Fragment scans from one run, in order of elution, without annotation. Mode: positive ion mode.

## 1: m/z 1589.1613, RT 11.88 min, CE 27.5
124.9998 / 34 | 184.0740 / 1000 | 185.0775 / 91.

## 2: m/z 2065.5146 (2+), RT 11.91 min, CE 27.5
651.5342 / 929 | 652.5375 / 361 | 675.5349 / 339 | 676.5388 / 164 | 775.5269 / 678 | 776.5322 / 338 | 799.5264 / 247 | 834.6013 / 1000 | 835.6063 / 493 | 858.6016 / 321.

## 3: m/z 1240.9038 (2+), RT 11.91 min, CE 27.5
629.5522 / 192 | 630.5588 / 40 | 651.5347 / 1000 | 652.5388 / 273 | 675.5338 / 36 | 676.5396 / 35 | 775.5281 / 579 | 776.5330 / 164 | 834.6007 / 640 | 835.6045 / 193.

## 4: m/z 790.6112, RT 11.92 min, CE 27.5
86.0966 / 36 | 184.0740 / 1000 | 185.0773 / 27 | 186.0790 / 25.

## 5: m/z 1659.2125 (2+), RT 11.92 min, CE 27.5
651.5347 / 1000 | 652.5359 / 396 | 675.5334 / 437 | 676.5311 / 214 | 775.5276 / 697 | 776.5294 / 279 | 799.5266 / 277 | 834.6017 / 854 | 835.6072 / 409 | 858.6014 / 348.

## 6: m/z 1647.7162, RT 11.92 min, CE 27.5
146.9822 / 441 | 184.0739 / 1000 | 629.5530 / 156 | 630.5555 / 121 | 651.5347 / 800 | 652.5380 / 555 | 775.5276 / 277 | 776.5310 / 240 | 834.6006 / 261 | 835.6046 / 213.

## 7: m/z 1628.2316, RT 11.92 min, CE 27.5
146.9821 / 129 | 184.0739 / 1000 | 185.0774 / 188 | 186.0785 / 63 | 198.0890 / 51 | 629.5555 / 45 | 651.5342 / 223 | 652.5323 / 96 | 775.5337 / 89 | 834.6038 / 80.

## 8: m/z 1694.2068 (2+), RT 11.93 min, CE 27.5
651.5339 / 443 | 652.5385 / 264 | 653.5515 / 221 | 675.5344 / 1000 | 775.5264 / 417 | 776.5331 / 211 | 799.5270 / 779 | 834.6002 / 485 | 835.6044 / 306 | 858.5994 / 596.

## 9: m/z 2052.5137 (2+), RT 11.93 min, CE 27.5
651.5333 / 899 | 652.5360 / 228 | 675.5368 / 178 | 676.5432 / 109 | 775.5274 / 615 | 776.5369 / 210 | 799.5319 / 164 | 808.5859 / 148 | 834.6016 / 1000 | 835.6016 / 352.

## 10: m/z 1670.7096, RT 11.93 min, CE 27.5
146.9822 / 476 | 198.0895 / 117 | 629.5500 / 152 | 651.5342 / 775 | 653.5538 / 113 | 675.5342 / 1000 | 775.5257 / 313 | 799.5265 / 393 | 834.6016 / 254 | 858.6021 / 207.

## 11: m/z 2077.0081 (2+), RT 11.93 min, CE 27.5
651.5349 / 1000 | 652.5385 / 410 | 675.5356 / 698 | 676.5433 / 212 | 775.5200 / 561 | 776.5343 / 251 | 799.5211 / 415 | 834.6001 / 813 | 835.5986 / 501 | 858.6002 / 484.

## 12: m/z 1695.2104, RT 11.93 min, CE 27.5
146.9825 / 434 | 651.5383 / 212 | 652.5430 / 125 | 675.5342 / 1000 | 676.5345 / 455 | 776.5284 / 116 | 799.5288 / 337 | 800.5299 / 217 | 834.6071 / 195 | 858.6010 / 219.

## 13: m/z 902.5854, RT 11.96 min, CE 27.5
86.0967 / 367 | 91.9501 / 101 | 95.0858 / 22 | 109.1015 / 21 | 146.9822 / 932 | 491.2533 / 37 | 629.5518 / 220 | 651.5345 / 1000 | 775.5272 / 338 | 834.5997 / 213.

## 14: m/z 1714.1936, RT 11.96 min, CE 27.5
118.5604 / 46 | 134.7334 / 46 | 146.9823 / 446 | 183.8679 / 67 | 340.1521 / 71 | 437.7776 / 91 | 629.5520 / 175 | 651.5343 / 1000 | 775.5310 / 548 | 834.6024 / 658.

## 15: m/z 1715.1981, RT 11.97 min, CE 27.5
146.9826 / 352 | 629.5553 / 172 | 630.5599 / 130 | 651.5345 / 1000 | 652.5388 / 442 | 775.5312 / 576 | 776.5273 / 190 | 834.6001 / 417 | 835.6058 / 243 | 1418.9827 / 91.

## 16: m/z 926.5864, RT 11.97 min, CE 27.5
75.0589 / 50 | 86.0967 / 227 | 91.9512 / 264 | 146.9823 / 417 | 353.3766 / 43 | 468.1166 / 45 | 653.5524 / 118 | 675.5334 / 1000 | 799.5266 / 367 | 858.5981 / 129.

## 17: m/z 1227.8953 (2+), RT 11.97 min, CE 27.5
625.5172 / 458 | 629.5562 / 174 | 651.5340 / 1000 | 652.5366 / 521 | 749.5078 / 328 | 775.5259 / 628 | 776.5305 / 224 | 808.5802 / 256 | 834.6005 / 639 | 835.6059 / 279.

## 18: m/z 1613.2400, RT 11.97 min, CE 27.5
146.9819 / 88 | 184.0739 / 1000 | 185.0771 / 41 | 198.0893 / 42 | 651.5322 / 123 | 652.5391 / 56 | 775.5294 / 43 | 834.6100 / 57 | 1119.4648 / 31 | 1119.7272 / 28.

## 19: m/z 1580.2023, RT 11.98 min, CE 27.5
146.9821 / 749 | 184.0738 / 815 | 563.5428 / 287 | 585.5234 / 189 | 629.5535 / 204 | 651.5349 / 1000 | 709.5163 / 964 | 768.5923 / 542 | 775.5250 / 439 | 834.6031 / 322.

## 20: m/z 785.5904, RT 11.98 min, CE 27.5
86.0966 / 41 | 91.9518 / 56 | 184.0740 / 1000 | 185.0777 / 101.

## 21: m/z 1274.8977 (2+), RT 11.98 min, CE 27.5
333.0169 / 74 | 629.5571 / 138 | 651.5347 / 1000 | 652.5401 / 330 | 775.5246 / 682 | 776.5343 / 198 | 834.6019 / 822 | 835.6044 / 278 | 1068.5774 / 75 | 1828.9956 / 99.

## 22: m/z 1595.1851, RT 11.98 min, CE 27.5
146.9823 / 895 | 184.0743 / 1000 | 603.2882 / 228 | 651.5396 / 566 | 652.5378 / 394 | 775.5270 / 230 | 834.5974 / 264 | 881.8152 / 253 | 902.3035 / 228 | 953.6317 / 225.

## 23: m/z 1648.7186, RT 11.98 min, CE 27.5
146.9822 / 114 | 184.0739 / 1000 | 651.5342 / 128 | 652.5376 / 147 | 653.5419 / 66 | 775.5298 / 57 | 776.5313 / 74 | 834.6042 / 46 | 835.6011 / 57 | 836.6138 / 54.

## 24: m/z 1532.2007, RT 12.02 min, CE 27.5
125.0006 / 29 | 184.0739 / 1000 | 720.5878 / 28 | 1130.6057 / 21.

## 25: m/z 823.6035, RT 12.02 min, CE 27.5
86.0967 / 152 | 91.9498 / 112 | 146.9822 / 304 | 184.0739 / 1000 | 185.0777 / 138 | 618.5544 / 82 | 639.5293 / 20 | 640.5383 / 143 | 764.5256 / 50.

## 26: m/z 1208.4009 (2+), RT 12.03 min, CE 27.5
629.5566 / 201 | 651.5352 / 1000 | 652.5386 / 600 | 709.5174 / 565 | 710.5229 / 326 | 768.6001 / 305 | 775.5283 / 654 | 776.5325 / 318 | 834.5983 / 670 | 835.5991 / 360.

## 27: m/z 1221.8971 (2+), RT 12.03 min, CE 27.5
613.5185 / 337 | 629.5543 / 178 | 651.5359 / 1000 | 652.5378 / 401 | 737.5116 / 174 | 775.5322 / 510 | 776.5311 / 185 | 796.5880 / 248 | 834.6006 / 482 | 835.6082 / 307.

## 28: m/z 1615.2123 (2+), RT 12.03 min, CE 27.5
629.5541 / 372 | 651.5358 / 1000 | 652.5413 / 713 | 709.5161 / 331 | 768.5963 / 309 | 775.5347 / 622 | 776.5320 / 479 | 834.6096 / 752 | 835.6101 / 690 | 2019.8689 / 336.

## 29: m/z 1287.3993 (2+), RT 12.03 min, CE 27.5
651.5372 / 1000 | 652.5401 / 793 | 675.5387 / 368 | 676.5349 / 429 | 775.5285 / 771 | 776.5341 / 494 | 799.5225 / 345 | 834.6055 / 892 | 835.6029 / 567 | 858.6065 / 318.

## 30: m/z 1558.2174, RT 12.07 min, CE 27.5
184.0740 / 1000 | 185.0774 / 63.

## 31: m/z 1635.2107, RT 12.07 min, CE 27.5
146.9824 / 814 | 184.0741 / 859 | 629.5532 / 195 | 639.5361 / 197 | 651.5334 / 1000 | 652.5381 / 515 | 775.5239 / 502 | 776.5347 / 399 | 834.6083 / 424 | 835.6057 / 321.

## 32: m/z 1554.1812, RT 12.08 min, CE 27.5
146.9823 / 655 | 184.0736 / 226 | 537.5290 / 283 | 625.5182 / 232 | 651.5349 / 1000 | 683.4960 / 649 | 709.5236 / 308 | 742.5723 / 240 | 775.5327 / 373 | 834.6011 / 220.

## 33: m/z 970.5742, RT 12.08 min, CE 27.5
86.0966 / 407 | 91.9496 / 299 | 125.1211 / 80 | 146.9823 / 739 | 214.2717 / 72 | 370.9407 / 75 | 629.5485 / 200 | 651.5344 / 1000 | 775.5268 / 430 | 834.5928 / 232.

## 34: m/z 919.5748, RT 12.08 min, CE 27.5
68.9653 / 97 | 86.0966 / 292 | 91.9523 / 471 | 146.9824 / 704 | 283.7023 / 112 | 397.8404 / 101 | 629.5522 / 217 | 651.5325 / 1000 | 775.5233 / 499 | 834.5912 / 190.

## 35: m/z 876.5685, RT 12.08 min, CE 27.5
86.0964 / 328 | 91.9477 / 155 | 91.9541 / 281 | 146.9822 / 1000 | 184.0730 / 116 | 426.4680 / 86 | 603.5353 / 209 | 625.5167 / 913 | 749.5060 / 384 | 808.5795 / 220.

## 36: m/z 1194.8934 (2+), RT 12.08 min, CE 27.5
625.5211 / 304 | 651.5349 / 1000 | 652.5396 / 387 | 683.5037 / 424 | 709.5193 / 320 | 742.5773 / 264 | 768.5834 / 232 | 775.5308 / 461 | 808.5916 / 250 | 834.6029 / 574.

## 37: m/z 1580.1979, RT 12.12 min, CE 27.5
146.9818 / 575 | 184.0742 / 345 | 585.5182 / 244 | 651.5324 / 1000 | 652.5389 / 635 | 709.5192 / 738 | 710.5236 / 542 | 768.5906 / 322 | 769.5925 / 312 | 776.5369 / 245.

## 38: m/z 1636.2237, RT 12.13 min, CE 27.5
146.9820 / 72 | 184.0739 / 1000 | 186.8410 / 33 | 400.8631 / 41 | 406.1026 / 47 | 498.3328 / 49 | 651.5400 / 186 | 652.5376 / 92 | 1033.4847 / 56 | 1294.7197 / 62.

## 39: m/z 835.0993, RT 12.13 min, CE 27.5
86.0967 / 414 | 91.9529 / 45 | 146.9822 / 1000 | 184.0740 / 86 | 341.3070 / 56 | 491.2557 / 40 | 629.5518 / 103 | 651.5345 / 649 | 652.5366 / 113 | 775.5270 / 108.

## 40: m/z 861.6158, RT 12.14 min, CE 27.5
86.0967 / 100 | 91.9476 / 58 | 91.9539 / 98 | 146.9823 / 234 | 184.0739 / 1000 | 285.9719 / 33 | 356.2791 / 37 | 415.4157 / 43 | 678.5486 / 150 | 847.4095 / 45.

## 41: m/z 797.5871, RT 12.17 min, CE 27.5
86.0967 / 73 | 91.9512 / 79 | 146.9823 / 155 | 184.0739 / 1000 | 185.0779 / 81 | 592.5403 / 41 | 614.5226 / 62 | 738.5125 / 28.

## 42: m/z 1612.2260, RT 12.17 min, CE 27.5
146.9818 / 114 | 184.0740 / 1000 | 446.1183 / 119 | 651.5388 / 179 | 945.4667 / 118 | 1086.0837 / 124 | 1198.3458 / 165 | 1340.4987 / 117 | 1518.9719 / 127 | 1527.6530 / 130.

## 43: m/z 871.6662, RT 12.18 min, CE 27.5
85.0613 / 118 | 91.9515 / 538 | 184.0737 / 1000 | 358.7332 / 145 | 391.4112 / 169.

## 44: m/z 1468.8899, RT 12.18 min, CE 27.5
126.0551 / 326 | 186.0765 / 582 | 204.0867 / 1000 | 262.2525 / 866 | 378.0529 / 187 | 652.5469 / 216 | 784.5801 / 181 | 897.9726 / 221 | 1076.4458 / 282 | 1130.1659 / 207.

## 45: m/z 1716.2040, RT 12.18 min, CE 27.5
146.9813 / 512 | 184.0739 / 366 | 381.7271 / 299 | 651.5368 / 1000 | 652.5421 / 784 | 834.6070 / 498 | 835.6025 / 404 | 1230.9899 / 397 | 1393.2081 / 380 | 1649.4722 / 446.

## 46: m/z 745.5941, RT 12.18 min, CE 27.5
81.0703 / 22 | 86.0968 / 48 | 91.9495 / 59 | 184.0741 / 1000 | 185.0784 / 88 | 604.5390 / 44 | 607.8969 / 25.

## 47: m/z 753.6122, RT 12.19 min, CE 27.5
78.8890 / 30 | 88.9460 / 31 | 91.9477 / 75 | 91.9541 / 111 | 184.0739 / 1000 | 277.3362 / 32 | 283.2063 / 36 | 509.4189 / 36 | 628.9333 / 31 | 749.9882 / 38.

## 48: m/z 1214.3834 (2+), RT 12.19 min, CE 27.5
317.5462 / 344 | 322.8242 / 325 | 600.8485 / 463 | 604.9500 / 416 | 651.5380 / 1000 | 775.5333 / 690 | 834.6044 / 726 | 835.6115 / 506 | 1788.6049 / 479 | 1908.7505 / 575.

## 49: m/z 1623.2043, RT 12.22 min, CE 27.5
146.9820 / 278 | 184.0739 / 1000 | 500.9534 / 165 | 541.6820 / 164 | 652.5394 / 173 | 660.8759 / 179 | 669.2188 / 174 | 759.0973 / 163 | 863.8283 / 178 | 1351.4865 / 231.

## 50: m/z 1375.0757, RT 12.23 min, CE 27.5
146.9824 / 798 | 341.3044 / 106 | 625.5162 / 371 | 629.5524 / 153 | 651.5320 / 1000 | 749.5132 / 139 | 775.5273 / 475 | 808.5938 / 112 | 834.5913 / 339 | 915.7398 / 105.

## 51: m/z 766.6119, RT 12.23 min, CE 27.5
86.0966 / 51 | 91.9482 / 63 | 91.9542 / 59 | 132.1365 / 31 | 146.9825 / 61 | 158.8137 / 27 | 184.0740 / 1000 | 266.1846 / 29 | 372.0932 / 30 | 595.6879 / 33.

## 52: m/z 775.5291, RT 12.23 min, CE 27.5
86.0967 / 38 | 146.9824 / 30 | 184.0740 / 1000 | 185.0776 / 154.

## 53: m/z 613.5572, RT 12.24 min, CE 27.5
57.0703 / 1000 | 60.0448 / 651 | 71.0858 / 904 | 85.1016 / 727 | 91.9516 / 581 | 108.0896 / 313 | 595.5943 / 437.

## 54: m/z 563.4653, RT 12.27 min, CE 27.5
74.9190 / 11 | 91.9475 / 29 | 91.9536 / 48 | 181.9684 / 13 | 185.9333 / 17 | 285.2455 / 16 | 313.2754 / 15 | 393.4018 / 17 | 548.2457 / 16 | 563.4664 / 1000.

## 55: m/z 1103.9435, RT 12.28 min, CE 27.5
91.9528 / 325 | 99.9549 / 68 | 563.4656 / 1000 | 773.0024 / 95.

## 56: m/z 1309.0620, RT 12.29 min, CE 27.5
91.9499 / 1000 | 146.9826 / 361 | 334.7006 / 211 | 400.2317 / 229 | 408.0667 / 205 | 563.5385 / 319 | 638.6450 / 220 | 709.5087 / 536 | 790.9764 / 255 | 1165.8231 / 304.

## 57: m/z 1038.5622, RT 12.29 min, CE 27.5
86.0965 / 336 | 91.9490 / 1000 | 146.9821 / 462 | 576.1985 / 280 | 651.5331 / 958 | 667.8311 / 309 | 717.1384 / 264 | 775.5247 / 716 | 834.6012 / 602 | 893.3232 / 292.

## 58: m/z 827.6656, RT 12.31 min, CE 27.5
86.0969 / 40 | 91.9525 / 50 | 125.0008 / 26 | 184.0739 / 1000 | 185.0773 / 145 | 186.0793 / 33.

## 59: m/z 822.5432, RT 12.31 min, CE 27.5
86.0967 / 91 | 146.9822 / 162 | 184.0740 / 1000 | 617.5530 / 30 | 639.5334 / 81.

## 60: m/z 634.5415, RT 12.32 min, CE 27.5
57.0707 / 342 | 71.0593 / 365 | 76.9040 / 386 | 91.9479 / 833 | 91.9539 / 1000 | 316.6909 / 401 | 422.2010 / 482.

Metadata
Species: Mus musculus
Instrument: Thermo Q Exactive Orbitrap
Treatment: dimethyl fumarate
Material: blood plasma
Medium: linoleic acid-enriched diet
This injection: diet: LA; sample source: Plasma; chromatography: Reversed phase; Thermo Acclaim C30 (150 x 2.1mm,3um)
Dataset: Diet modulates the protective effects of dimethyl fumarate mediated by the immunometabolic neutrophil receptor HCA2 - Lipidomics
